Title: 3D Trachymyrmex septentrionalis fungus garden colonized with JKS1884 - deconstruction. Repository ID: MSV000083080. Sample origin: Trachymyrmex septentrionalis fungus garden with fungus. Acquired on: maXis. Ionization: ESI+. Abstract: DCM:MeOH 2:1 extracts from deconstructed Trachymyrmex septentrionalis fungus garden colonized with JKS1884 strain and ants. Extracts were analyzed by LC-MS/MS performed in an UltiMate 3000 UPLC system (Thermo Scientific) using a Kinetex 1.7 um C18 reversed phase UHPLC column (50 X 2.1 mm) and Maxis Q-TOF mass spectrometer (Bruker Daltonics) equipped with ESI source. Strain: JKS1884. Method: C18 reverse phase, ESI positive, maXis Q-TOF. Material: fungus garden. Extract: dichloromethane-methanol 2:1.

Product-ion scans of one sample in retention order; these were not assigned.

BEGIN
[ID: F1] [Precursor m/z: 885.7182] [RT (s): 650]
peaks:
97.1029 = 170
240.0603 = 571
247.1266 = 185
253.0653 = 210
317.2101 = 239
335.2200 = 294
377.2633 = 146
449.2899 = 202
461.3565 = 513
462.3551 = 275
551.4996 = 237
573.4823 = 284
575.2493 = 189
611.4648 = 314
629.4750 = 201
745.6033 = 185
755.5757 = 196
797.6351 = 999
798.6282 = 718
867.7017 = 749
868.7216 = 192
885.7203 = 549
END

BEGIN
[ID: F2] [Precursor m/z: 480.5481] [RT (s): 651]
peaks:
109.1006 = 25
129.0742 = 34
131.0735 = 30
163.1331 = 25
164.1900 = 31
171.7958 = 28
172.1722 = 30
175.0362 = 36
221.0294 = 25
228.2707 = 34
240.2686 = 30
282.3045 = 31
312.3677 = 31
355.1389 = 27
463.4677 = 26
478.5420 = 35
480.5470 = 999
END

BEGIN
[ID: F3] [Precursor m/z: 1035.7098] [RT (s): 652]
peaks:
217.0828 = 155
229.0830 = 680
323.1917 = 167
327.2259 = 430
339.1901 = 999
341.2052 = 257
357.1977 = 133
373.2351 = 192
391.2379 = 162
401.2654 = 362
533.3081 = 110
655.4965 = 254
671.4901 = 150
687.4816 = 199
695.4810 = 234
727.5096 = 208
728.5255 = 141
821.5811 = 110
837.5955 = 117
839.6074 = 212
840.6179 = 131
968.7175 = 175
END

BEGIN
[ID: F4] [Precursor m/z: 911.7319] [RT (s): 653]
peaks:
95.0874 = 175
335.2202 = 298
449.2870 = 229
461.3577 = 210
462.2915 = 163
487.3770 = 357
599.4990 = 266
658.5168 = 303
659.5172 = 163
741.6024 = 278
771.6088 = 314
772.6234 = 165
781.6002 = 223
782.5984 = 225
783.6038 = 165
785.6453 = 154
823.6498 = 999
824.6434 = 609
893.7172 = 510
894.7358 = 327
895.7283 = 207
911.7366 = 825
END

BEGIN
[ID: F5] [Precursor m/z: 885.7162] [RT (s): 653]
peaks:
317.2075 = 89
335.2159 = 200
436.2819 = 71
449.2882 = 150
461.3564 = 290
541.3890 = 139
551.5139 = 85
573.4800 = 95
629.4875 = 154
632.4967 = 76
645.5067 = 127
715.5734 = 73
755.5696 = 74
755.6117 = 81
757.5998 = 101
769.6373 = 70
797.6263 = 999
798.6368 = 467
799.6320 = 230
867.7163 = 171
868.7047 = 180
885.7150 = 413
END

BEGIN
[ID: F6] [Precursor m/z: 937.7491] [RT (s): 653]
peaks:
461.3579 = 271
501.3548 = 332
629.4474 = 235
661.4578 = 345
673.4662 = 347
682.5183 = 259
683.5059 = 189
684.5037 = 218
685.4660 = 882
701.4955 = 920
713.5029 = 196
725.4905 = 327
765.6046 = 203
781.6028 = 255
795.5710 = 379
807.6140 = 686
808.6211 = 371
811.5770 = 233
813.5858 = 999
853.6087 = 236
919.7242 = 233
937.7401 = 818
END

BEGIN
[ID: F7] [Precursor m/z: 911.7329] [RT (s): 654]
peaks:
240.0547 = 197
317.2085 = 189
335.2156 = 324
449.2842 = 156
461.3565 = 179
487.3723 = 214
599.4960 = 284
655.4793 = 142
658.5164 = 172
671.5255 = 151
699.5529 = 134
741.5959 = 150
742.6046 = 136
771.6173 = 168
781.5836 = 200
785.6243 = 161
823.6445 = 999
824.6488 = 641
893.7214 = 359
894.7264 = 315
895.7280 = 175
911.7380 = 631
END

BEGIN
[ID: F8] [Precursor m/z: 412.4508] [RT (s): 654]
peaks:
102.0907 = 66
202.1516 = 45
247.1290 = 43
254.2804 = 180
258.2467 = 45
258.2824 = 138
282.3104 = 68
300.3246 = 999
301.3314 = 281
328.3476 = 50
338.3762 = 199
339.3784 = 72
356.3891 = 868
357.3949 = 250
410.4151 = 74
410.4626 = 240
END

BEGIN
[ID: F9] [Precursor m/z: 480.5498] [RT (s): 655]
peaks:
140.1466 = 24
145.0979 = 24
172.2085 = 38
174.1177 = 21
284.3452 = 23
311.3518 = 21
478.5388 = 61
480.5468 = 999
END

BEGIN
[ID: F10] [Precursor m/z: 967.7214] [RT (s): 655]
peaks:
525.3574 = 293
527.3699 = 312
641.4352 = 159
699.4758 = 151
711.4828 = 999
712.4888 = 523
727.4861 = 218
728.5046 = 195
803.6198 = 194
805.5980 = 899
806.5963 = 455
807.6007 = 187
819.6075 = 331
821.6063 = 186
823.6190 = 148
839.6078 = 633
840.5977 = 405
841.6034 = 152
879.6249 = 194
931.6984 = 261
965.6959 = 536
967.7163 = 500
END

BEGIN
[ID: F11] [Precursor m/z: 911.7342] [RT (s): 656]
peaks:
317.2100 = 188
335.2179 = 191
461.3607 = 239
462.3553 = 125
487.3745 = 332
488.3907 = 111
505.3496 = 149
577.5181 = 116
599.4971 = 168
629.4791 = 116
655.4950 = 139
741.6005 = 157
771.6206 = 194
772.6113 = 207
781.5964 = 179
782.5969 = 121
785.6294 = 120
823.6394 = 999
824.6429 = 468
893.7193 = 571
894.7267 = 340
911.7259 = 564
END

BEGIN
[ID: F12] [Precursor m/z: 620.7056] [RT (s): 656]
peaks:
97.1052 = 15
252.2326 = 14
273.1923 = 12
282.3132 = 21
283.3208 = 17
300.2948 = 28
300.3250 = 351
301.3303 = 33
310.3338 = 12
338.3745 = 12
340.3918 = 14
356.3880 = 16
366.3807 = 18
390.2890 = 13
408.4580 = 13
416.9691 = 12
540.0121 = 37
558.0223 = 30
618.6061 = 14
618.6499 = 19
618.6888 = 43
620.7054 = 999
END

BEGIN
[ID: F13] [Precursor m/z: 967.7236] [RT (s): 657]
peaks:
207.1003 = 101
525.3558 = 79
527.3740 = 162
711.4830 = 999
712.4875 = 431
713.4862 = 128
727.4758 = 85
727.5089 = 96
803.6253 = 79
805.5988 = 388
806.6014 = 149
807.6065 = 103
819.6172 = 105
820.6085 = 73
821.6027 = 108
822.5931 = 96
839.6025 = 359
840.6124 = 219
841.6058 = 96
931.7037 = 82
965.7015 = 148
967.7189 = 210
END

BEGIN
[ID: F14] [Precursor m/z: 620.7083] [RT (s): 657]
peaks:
121.0632 = 12
141.1656 = 17
203.1787 = 12
221.1101 = 10
254.2848 = 13
259.2378 = 14
269.9427 = 10
282.3161 = 47
284.3272 = 25
285.3345 = 10
300.3263 = 307
301.3365 = 39
311.3524 = 13
338.3719 = 14
340.3990 = 19
393.9555 = 18
410.4438 = 13
519.3936 = 10
540.0095 = 17
604.6269 = 19
618.6869 = 44
620.7069 = 999
END

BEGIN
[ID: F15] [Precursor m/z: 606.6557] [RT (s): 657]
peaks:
131.0493 = 26
171.1380 = 25
237.1159 = 40
267.2637 = 34
282.3133 = 53
284.2974 = 34
284.3239 = 29
287.3091 = 28
296.3344 = 48
297.3339 = 45
300.3331 = 29
323.3252 = 78
328.3557 = 113
340.3874 = 34
352.3919 = 46
354.3658 = 42
356.3822 = 40
420.2588 = 25
455.5050 = 28
603.4188 = 38
604.6349 = 36
606.6564 = 999
END

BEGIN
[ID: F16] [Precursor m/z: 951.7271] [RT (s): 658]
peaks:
301.2074 = 128
321.2434 = 193
485.3560 = 145
637.4749 = 132
639.4943 = 190
712.5235 = 132
713.5145 = 135
779.5856 = 126
781.5931 = 148
820.5819 = 170
821.5952 = 537
822.6010 = 238
823.6064 = 195
861.6364 = 138
863.6337 = 601
864.6266 = 315
880.7546 = 180
885.7105 = 138
933.7144 = 289
934.7178 = 212
949.7184 = 282
951.7274 = 999
END

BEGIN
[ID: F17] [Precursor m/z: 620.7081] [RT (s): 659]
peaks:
103.0978 = 11
126.1104 = 11
184.1151 = 11
253.2560 = 10
268.2725 = 12
282.3057 = 10
300.2797 = 15
300.3271 = 300
301.3274 = 43
338.3789 = 14
340.3993 = 25
393.9843 = 10
426.4657 = 13
451.5101 = 15
455.9855 = 20
504.5470 = 10
540.0134 = 32
558.0083 = 16
558.1884 = 12
564.6494 = 10
618.6876 = 37
620.7078 = 999
END

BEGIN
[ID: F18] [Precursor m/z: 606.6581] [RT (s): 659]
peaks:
111.1243 = 18
223.1288 = 20
267.2656 = 47
282.3173 = 38
284.2924 = 19
296.3340 = 28
297.3336 = 17
323.3374 = 36
324.3311 = 40
328.3625 = 45
340.3910 = 43
352.4074 = 38
356.3940 = 33
547.5392 = 16
588.6371 = 16
590.6484 = 25
591.6797 = 26
604.6353 = 35
604.6788 = 25
606.6560 = 999
END

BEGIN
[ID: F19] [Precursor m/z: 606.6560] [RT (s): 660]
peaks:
189.1634 = 18
267.2755 = 69
270.3170 = 22
282.2847 = 17
282.3119 = 30
284.2989 = 29
285.0062 = 17
296.3284 = 42
297.3329 = 27
298.3435 = 22
300.3314 = 22
323.3334 = 45
324.3413 = 26
326.3813 = 18
328.3585 = 39
338.3669 = 29
352.3914 = 60
353.4013 = 18
356.3882 = 38
400.0787 = 18
604.6539 = 60
606.6560 = 999
END

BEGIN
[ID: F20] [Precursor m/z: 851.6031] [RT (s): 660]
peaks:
126.0564 = 51
169.0519 = 41
223.0932 = 41
233.0724 = 42
239.1848 = 93
265.2532 = 43
282.9852 = 66
293.2170 = 50
324.1284 = 44
357.0688 = 47
433.2922 = 69
441.2649 = 76
473.4578 = 41
490.3104 = 51
573.4390 = 44
583.4658 = 45
783.6158 = 51
833.5867 = 89
835.6049 = 44
851.6012 = 999
END

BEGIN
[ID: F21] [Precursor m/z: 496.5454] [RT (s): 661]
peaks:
97.1074 = 24
140.1421 = 31
242.2779 = 20
247.2036 = 28
254.2686 = 20
268.3034 = 24
269.3036 = 19
273.8177 = 24
280.8688 = 27
282.3088 = 38
283.3237 = 20
284.3288 = 27
295.1387 = 23
300.3269 = 999
301.3288 = 158
310.3404 = 19
352.3891 = 23
356.3671 = 26
385.4255 = 21
429.3232 = 20
494.5646 = 509
END

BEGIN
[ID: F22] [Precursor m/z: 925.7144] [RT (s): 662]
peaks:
335.2204 = 170
461.3600 = 135
613.4790 = 304
629.4738 = 154
669.4662 = 115
672.4929 = 193
673.4969 = 115
685.5001 = 221
755.5810 = 162
756.5873 = 177
785.5907 = 166
795.6101 = 226
796.6196 = 388
797.6235 = 138
813.6328 = 136
837.6260 = 999
838.6258 = 600
839.6280 = 125
907.7001 = 415
908.7065 = 259
909.7103 = 126
925.7155 = 868
END

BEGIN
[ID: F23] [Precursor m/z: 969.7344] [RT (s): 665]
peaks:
317.2097 = 186
335.2164 = 212
337.2276 = 194
409.2199 = 175
449.2531 = 206
485.3497 = 179
489.2829 = 254
501.3523 = 220
560.3612 = 220
561.3657 = 181
573.3774 = 288
601.4158 = 172
655.4896 = 291
685.4667 = 239
729.5251 = 209
766.6077 = 238
808.6330 = 201
821.5944 = 236
839.6028 = 465
840.5989 = 175
881.6487 = 173
969.7435 = 999
END

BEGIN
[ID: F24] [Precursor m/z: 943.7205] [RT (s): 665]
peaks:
377.2639 = 306
449.2881 = 260
529.3923 = 289
601.5106 = 215
671.4835 = 242
689.4929 = 242
701.4978 = 250
783.6468 = 217
785.6261 = 999
786.6274 = 320
799.6388 = 278
800.6367 = 291
811.6316 = 217
841.6166 = 253
855.6359 = 842
856.6283 = 337
857.6335 = 219
877.7189 = 422
878.7379 = 214
911.7387 = 284
941.7865 = 258
943.7215 = 394
END

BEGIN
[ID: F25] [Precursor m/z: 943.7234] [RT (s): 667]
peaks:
253.0677 = 201
461.3586 = 335
501.3551 = 237
533.3765 = 243
589.4117 = 193
601.5111 = 250
783.6435 = 243
785.6249 = 999
786.6292 = 516
799.6454 = 411
800.6526 = 253
811.6317 = 190
813.5823 = 192
813.6556 = 255
841.6188 = 445
855.6332 = 969
856.6323 = 540
877.7228 = 427
878.7324 = 210
911.7416 = 232
925.7206 = 211
943.7313 = 378
END

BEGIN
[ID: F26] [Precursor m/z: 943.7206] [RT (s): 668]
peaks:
240.0603 = 260
337.2328 = 171
377.2677 = 232
449.2896 = 222
461.3600 = 218
505.2785 = 199
533.3776 = 167
629.4752 = 190
683.4781 = 192
685.5065 = 188
701.5028 = 362
729.5269 = 262
730.5356 = 170
785.6253 = 610
786.6335 = 203
799.6515 = 228
813.6538 = 261
855.6346 = 999
856.6310 = 465
857.6544 = 203
877.7254 = 364
943.7183 = 558
END

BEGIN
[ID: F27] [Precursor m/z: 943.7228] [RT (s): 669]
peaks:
181.0476 = 116
240.0615 = 140
253.0704 = 133
335.2169 = 108
377.2630 = 176
449.2856 = 118
461.3577 = 279
462.3637 = 105
599.3955 = 107
600.3981 = 168
629.4739 = 106
683.4794 = 179
684.4938 = 173
701.4977 = 251
702.5027 = 115
785.6259 = 134
837.6152 = 140
855.6349 = 999
856.6379 = 515
857.6425 = 211
925.6992 = 119
943.7216 = 386
END

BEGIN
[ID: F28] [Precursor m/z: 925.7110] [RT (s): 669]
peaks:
317.2076 = 212
447.3423 = 81
541.3463 = 87
571.3845 = 87
613.4742 = 175
629.4800 = 101
685.5034 = 153
713.5046 = 95
753.5762 = 84
795.6035 = 79
796.6083 = 187
797.5901 = 999
798.5940 = 541
799.5898 = 139
835.6162 = 191
836.6172 = 132
837.6251 = 313
838.6293 = 155
907.7005 = 192
908.7005 = 93
923.7012 = 170
925.7076 = 550
END

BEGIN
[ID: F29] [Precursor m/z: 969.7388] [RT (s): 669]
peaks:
585.3780 = 149
597.3658 = 215
601.3749 = 192
645.4328 = 180
667.4506 = 242
668.4651 = 214
669.4675 = 166
685.4646 = 999
686.4652 = 417
697.4637 = 224
714.5070 = 156
766.6045 = 143
769.5591 = 149
781.5986 = 153
821.5830 = 261
839.6023 = 704
840.6033 = 504
841.6116 = 289
881.6629 = 226
882.6521 = 238
952.7202 = 163
969.7403 = 993
END

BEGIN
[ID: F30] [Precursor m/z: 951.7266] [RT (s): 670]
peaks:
335.2244 = 188
541.3478 = 200
639.4973 = 212
640.5006 = 159
675.4853 = 178
696.4993 = 223
709.4960 = 186
820.6193 = 177
821.6021 = 386
822.5842 = 259
823.6101 = 999
824.6085 = 491
827.5978 = 294
861.6337 = 263
862.6160 = 171
863.6362 = 382
864.6448 = 179
933.7157 = 280
934.7176 = 218
947.7522 = 162
949.7287 = 294
951.7238 = 745
END

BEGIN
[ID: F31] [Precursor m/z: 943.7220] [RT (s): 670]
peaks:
181.0475 = 148
240.0599 = 163
253.0687 = 144
353.1557 = 148
377.2635 = 235
449.2854 = 176
461.3587 = 393
505.2750 = 134
533.3799 = 126
629.4736 = 141
683.4834 = 228
684.4894 = 182
701.4980 = 250
702.5034 = 145
742.6085 = 139
771.5744 = 129
837.6243 = 132
855.6302 = 999
856.6364 = 556
857.6356 = 149
925.7108 = 191
943.7248 = 432
END

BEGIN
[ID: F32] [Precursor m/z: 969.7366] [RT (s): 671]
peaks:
253.0685 = 163
335.2202 = 174
403.2769 = 183
487.3746 = 240
505.2777 = 197
626.4183 = 187
667.4603 = 183
668.4607 = 214
685.4708 = 481
686.4745 = 195
697.5058 = 269
709.5029 = 220
727.5104 = 344
728.5226 = 179
798.5951 = 183
822.5898 = 164
839.6038 = 538
840.6049 = 272
841.6185 = 171
881.6531 = 999
882.6542 = 602
969.7371 = 746
END

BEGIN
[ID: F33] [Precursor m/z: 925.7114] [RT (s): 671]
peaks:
317.2019 = 252
319.2232 = 146
501.3900 = 88
541.3408 = 124
541.3817 = 92
651.4490 = 89
683.5048 = 121
685.4995 = 156
686.4990 = 90
727.5455 = 88
785.5921 = 100
794.5991 = 106
795.6019 = 126
796.6079 = 195
797.5922 = 999
798.5978 = 387
799.6027 = 137
835.6108 = 106
907.7097 = 120
923.6796 = 103
923.7216 = 119
925.7026 = 467
END

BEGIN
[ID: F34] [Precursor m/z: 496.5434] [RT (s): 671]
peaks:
163.0792 = 23
184.2069 = 24
242.2879 = 40
243.2910 = 21
251.1330 = 25
270.3163 = 22
272.3046 = 26
282.2986 = 26
282.3230 = 71
283.3118 = 24
284.3266 = 28
285.3357 = 22
300.3256 = 999
301.3306 = 213
302.3284 = 36
337.8161 = 23
338.3654 = 27
404.0699 = 21
493.3012 = 22
494.5154 = 57
494.5600 = 324
END

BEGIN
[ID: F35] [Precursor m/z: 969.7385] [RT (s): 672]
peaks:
335.2195 = 147
403.2780 = 259
433.2568 = 132
475.3035 = 189
487.3720 = 386
517.3505 = 148
562.3824 = 134
575.3895 = 176
626.4168 = 134
709.5047 = 175
710.4980 = 213
727.5079 = 341
768.6209 = 194
797.5936 = 237
839.5999 = 270
840.6075 = 160
863.6355 = 190
881.6469 = 999
882.6497 = 576
883.6608 = 194
951.7321 = 173
969.7373 = 543
END

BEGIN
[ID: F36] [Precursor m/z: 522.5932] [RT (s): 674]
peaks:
98.0973 = 32
176.0383 = 28
214.2625 = 25
239.2392 = 24
267.2617 = 32
268.2891 = 45
270.3130 = 20
271.3133 = 24
282.2852 = 22
296.3188 = 28
297.3309 = 25
300.3244 = 37
323.3346 = 39
328.3520 = 26
352.3889 = 26
356.3795 = 42
506.5861 = 25
520.5273 = 23
520.5790 = 85
522.5899 = 999
END

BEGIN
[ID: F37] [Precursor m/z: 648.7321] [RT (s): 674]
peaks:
159.1163 = 39
278.1432 = 45
282.2994 = 50
310.3523 = 69
328.3242 = 65
328.3535 = 119
329.3606 = 40
340.4021 = 63
352.3581 = 41
352.3936 = 72
616.6088 = 43
646.7151 = 127
648.7348 = 999
END

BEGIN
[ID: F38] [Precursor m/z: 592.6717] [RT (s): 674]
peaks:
284.3309 = 13
340.3913 = 11
356.3862 = 24
590.6592 = 10
592.6719 = 999
END

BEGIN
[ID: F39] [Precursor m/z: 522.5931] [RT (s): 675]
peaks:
215.1138 = 27
239.2322 = 34
243.0441 = 37
244.2617 = 57
268.2582 = 29
268.2993 = 38
269.2818 = 39
270.3195 = 47
282.3191 = 38
283.3102 = 31
295.1672 = 37
296.3313 = 100
300.3083 = 46
310.3420 = 33
316.3102 = 32
328.3553 = 52
356.3894 = 57
520.4466 = 34
522.5920 = 999
END

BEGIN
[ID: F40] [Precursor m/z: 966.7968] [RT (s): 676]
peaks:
301.2119 = 141
335.2192 = 151
341.2011 = 140
527.3697 = 183
687.4814 = 370
688.4717 = 162
699.4764 = 210
709.4546 = 122
727.5048 = 203
739.5135 = 177
751.5104 = 442
752.5134 = 153
768.6243 = 141
821.6011 = 311
822.5848 = 125
839.5973 = 999
840.5980 = 400
841.6277 = 128
863.6331 = 121
881.6486 = 742
882.6495 = 298
951.7194 = 129
END

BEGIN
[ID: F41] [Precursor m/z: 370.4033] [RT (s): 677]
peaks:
100.1115 = 30
142.1610 = 49
156.1764 = 39
198.2245 = 64
212.2398 = 35
226.2577 = 40
227.2611 = 22
240.2699 = 39
254.2795 = 31
268.2988 = 83
282.3140 = 999
283.3201 = 162
284.1037 = 23
284.3303 = 80
285.3170 = 28
300.3244 = 487
301.3300 = 142
324.3168 = 22
326.3745 = 33
327.3849 = 26
368.4229 = 62
370.3989 = 65
END

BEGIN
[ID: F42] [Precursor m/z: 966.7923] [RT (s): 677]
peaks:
335.2158 = 151
527.3715 = 197
599.3890 = 154
669.4752 = 234
687.4812 = 835
688.4802 = 277
699.4755 = 286
727.5126 = 523
728.5024 = 134
739.5046 = 155
751.5152 = 538
752.5155 = 196
767.5043 = 184
768.6230 = 186
821.5924 = 535
822.5898 = 210
839.6041 = 999
840.6023 = 368
841.6199 = 189
881.6489 = 879
882.6549 = 406
951.7296 = 217
END

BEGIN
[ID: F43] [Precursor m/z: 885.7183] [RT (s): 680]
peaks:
207.0987 = 119
208.1074 = 55
370.4117 = 52
404.2780 = 45
450.2682 = 44
501.3570 = 106
547.2427 = 75
548.2306 = 59
573.4883 = 44
606.2548 = 53
607.2558 = 129
611.4562 = 73
629.4349 = 44
729.5501 = 64
751.5997 = 53
757.5951 = 999
758.5986 = 594
759.6075 = 125
771.5721 = 65
867.7072 = 65
883.6676 = 85
885.7087 = 131
END

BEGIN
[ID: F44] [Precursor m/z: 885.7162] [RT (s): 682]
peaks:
171.1193 = 44
181.0498 = 45
377.2567 = 57
391.2874 = 52
410.3456 = 39
447.3417 = 44
463.3043 = 53
501.3494 = 169
551.5061 = 62
573.3846 = 49
573.4876 = 47
611.4880 = 46
629.4500 = 39
713.5292 = 38
713.5575 = 47
729.5641 = 74
739.4947 = 40
756.5933 = 74
757.5942 = 999
758.5952 = 452
759.6005 = 152
885.7142 = 121
END

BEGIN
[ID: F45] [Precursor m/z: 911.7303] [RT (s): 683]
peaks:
247.1321 = 217
317.2135 = 284
335.2191 = 364
461.3622 = 327
559.3958 = 162
599.5040 = 209
629.4740 = 161
656.4993 = 148
658.5144 = 181
781.6107 = 203
782.6364 = 318
783.6176 = 999
784.6215 = 463
821.6265 = 302
822.6431 = 209
823.6516 = 630
824.6463 = 452
892.7113 = 167
893.7174 = 281
894.7348 = 208
909.7194 = 476
911.7294 = 720
END

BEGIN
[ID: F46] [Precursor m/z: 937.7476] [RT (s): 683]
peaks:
317.2098 = 214
335.2184 = 398
475.3015 = 195
487.3748 = 250
625.5132 = 208
637.4908 = 178
656.4972 = 289
685.4573 = 235
697.5444 = 197
767.6030 = 182
769.5930 = 182
807.6560 = 322
808.6521 = 833
809.6423 = 309
825.6655 = 187
849.6542 = 999
850.6694 = 372
851.6624 = 214
919.7285 = 396
920.7442 = 402
935.7341 = 237
937.7584 = 747
END

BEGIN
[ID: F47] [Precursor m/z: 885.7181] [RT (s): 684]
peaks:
165.1707 = 39
207.1002 = 40
282.1327 = 41
312.3024 = 41
325.2043 = 39
353.2864 = 46
379.1535 = 42
501.3536 = 147
502.3661 = 39
510.5552 = 39
547.2648 = 45
574.4783 = 97
587.5355 = 38
616.4108 = 42
629.4589 = 42
645.5053 = 55
646.5057 = 50
687.5408 = 58
757.5998 = 999
758.6062 = 585
759.6059 = 73
885.7263 = 159
END

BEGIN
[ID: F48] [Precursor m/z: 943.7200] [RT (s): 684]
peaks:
429.2264 = 51
501.3530 = 128
573.3796 = 56
615.4285 = 81
673.4688 = 113
674.4661 = 54
685.4651 = 999
686.4689 = 455
687.4686 = 98
701.4586 = 134
782.5945 = 39
795.5732 = 70
797.5901 = 152
798.5942 = 74
799.5981 = 43
813.5829 = 176
814.5908 = 87
815.5986 = 758
816.6035 = 355
817.6094 = 79
941.7119 = 52
943.7207 = 260
END

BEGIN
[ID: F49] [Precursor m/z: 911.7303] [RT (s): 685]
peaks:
317.2089 = 151
335.2206 = 460
461.3560 = 140
599.5021 = 165
629.4865 = 136
671.5260 = 160
740.5947 = 131
781.6348 = 191
782.6369 = 336
783.6144 = 999
784.6086 = 476
785.6246 = 160
821.6279 = 532
822.6415 = 281
823.6443 = 425
824.6497 = 351
891.6946 = 156
892.7006 = 154
893.7147 = 317
894.7182 = 209
909.7237 = 370
911.7268 = 593
END

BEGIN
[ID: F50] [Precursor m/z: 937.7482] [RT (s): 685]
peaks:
313.2722 = 173
317.2065 = 234
335.2194 = 255
475.2990 = 268
475.3731 = 267
615.4514 = 168
625.5180 = 172
656.5027 = 169
684.5316 = 306
697.5413 = 225
767.6162 = 243
797.6190 = 186
807.6368 = 213
808.6650 = 420
809.6435 = 380
849.6562 = 999
850.6612 = 457
851.6570 = 299
919.7351 = 638
920.7507 = 255
935.7240 = 338
937.7565 = 677
END

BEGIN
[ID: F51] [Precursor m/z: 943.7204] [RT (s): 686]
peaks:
207.1002 = 58
501.3537 = 107
502.3625 = 62
615.4267 = 59
673.4572 = 80
685.4623 = 999
686.4656 = 321
687.4753 = 91
701.4598 = 118
781.5962 = 149
782.5954 = 70
795.5702 = 59
797.5920 = 153
798.5998 = 88
813.5894 = 144
814.5893 = 86
815.6002 = 665
816.6047 = 295
817.6044 = 102
907.6973 = 67
941.7092 = 117
943.7176 = 246
END

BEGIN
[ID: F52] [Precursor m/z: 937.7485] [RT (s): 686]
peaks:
335.2156 = 648
370.3981 = 341
531.3627 = 229
655.4834 = 267
684.5253 = 257
767.6207 = 222
768.6199 = 313
779.6116 = 338
781.5906 = 502
782.6204 = 228
795.6055 = 279
797.6213 = 303
808.6619 = 595
809.6505 = 797
847.6359 = 216
848.6541 = 216
849.6599 = 943
850.6609 = 641
919.7465 = 542
920.7311 = 322
935.7355 = 341
937.7386 = 999
END

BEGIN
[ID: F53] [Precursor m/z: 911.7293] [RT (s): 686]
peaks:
317.2094 = 139
335.2177 = 169
336.2259 = 156
449.2917 = 129
501.3875 = 140
597.4850 = 113
599.5060 = 125
629.4780 = 183
671.5247 = 144
781.6290 = 178
782.6306 = 430
783.6168 = 999
784.6190 = 489
785.6123 = 166
821.6307 = 639
822.6321 = 397
823.6495 = 315
891.7094 = 182
892.7253 = 167
893.7047 = 146
909.7136 = 466
911.7322 = 212
END

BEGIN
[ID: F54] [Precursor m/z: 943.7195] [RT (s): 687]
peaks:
501.3515 = 175
502.3584 = 123
685.4631 = 999
686.4676 = 419
687.4686 = 202
701.4838 = 126
779.6149 = 113
781.5931 = 843
782.5985 = 459
783.6042 = 161
795.6053 = 258
796.6083 = 157
797.5911 = 235
813.5849 = 246
814.5923 = 142
815.5979 = 787
816.6068 = 291
853.6188 = 133
907.6921 = 264
908.7078 = 154
941.7136 = 506
943.7137 = 461
END

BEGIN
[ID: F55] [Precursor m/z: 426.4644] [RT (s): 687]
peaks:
109.1029 = 53
172.2073 = 66
212.2388 = 75
232.0564 = 37
272.2930 = 73
277.9492 = 42
281.3013 = 44
284.3312 = 56
296.3227 = 53
300.3271 = 223
301.3240 = 60
324.3641 = 53
338.3766 = 332
339.3867 = 41
340.3979 = 93
356.3839 = 211
424.4846 = 999
426.4697 = 214
END

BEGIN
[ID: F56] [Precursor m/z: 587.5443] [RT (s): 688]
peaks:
133.9829 = 17
195.0992 = 13
338.3394 = 14
340.4080 = 12
346.2354 = 12
469.5332 = 11
476.2820 = 12
585.5648 = 10
585.5995 = 22
587.5469 = 999
END

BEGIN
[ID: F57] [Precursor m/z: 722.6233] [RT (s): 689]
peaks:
97.0272 = 8
98.0915 = 9
123.1119 = 11
135.1163 = 8
173.0076 = 8
187.1575 = 10
228.1207 = 9
272.2943 = 10
280.2932 = 11
340.2851 = 17
341.3024 = 8
356.3854 = 14
594.6492 = 9
609.5916 = 9
627.5229 = 8
652.5018 = 9
676.6595 = 9
685.4386 = 48
719.8105 = 15
722.6223 = 999
END

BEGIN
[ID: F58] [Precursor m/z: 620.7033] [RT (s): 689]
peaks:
128.0701 = 13
160.1731 = 18
170.2025 = 14
219.1767 = 16
282.3171 = 40
291.9366 = 13
300.3218 = 302
301.3265 = 35
312.3652 = 12
322.3495 = 12
324.3165 = 12
338.3759 = 13
354.3701 = 14
368.3851 = 15
455.9808 = 14
475.9878 = 14
558.0168 = 16
618.6194 = 13
618.6930 = 32
620.7017 = 999
END

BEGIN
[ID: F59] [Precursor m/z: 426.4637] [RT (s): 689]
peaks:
97.1103 = 50
194.9969 = 40
212.2328 = 53
256.1753 = 40
268.3033 = 34
282.3146 = 68
285.3319 = 40
296.3365 = 36
300.3239 = 497
301.3301 = 106
310.3457 = 53
312.3692 = 34
338.3753 = 421
339.3756 = 65
356.3871 = 308
382.4421 = 96
424.4844 = 999
END

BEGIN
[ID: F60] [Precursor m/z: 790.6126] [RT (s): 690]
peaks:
101.0684 = 17
120.9876 = 17
124.0882 = 10
125.0882 = 16
149.0575 = 10
384.2450 = 11
398.2790 = 25
420.2726 = 194
421.2740 = 44
422.2682 = 11
722.5010 = 21
722.6213 = 999
723.6303 = 456
724.6396 = 73
725.6445 = 19
END
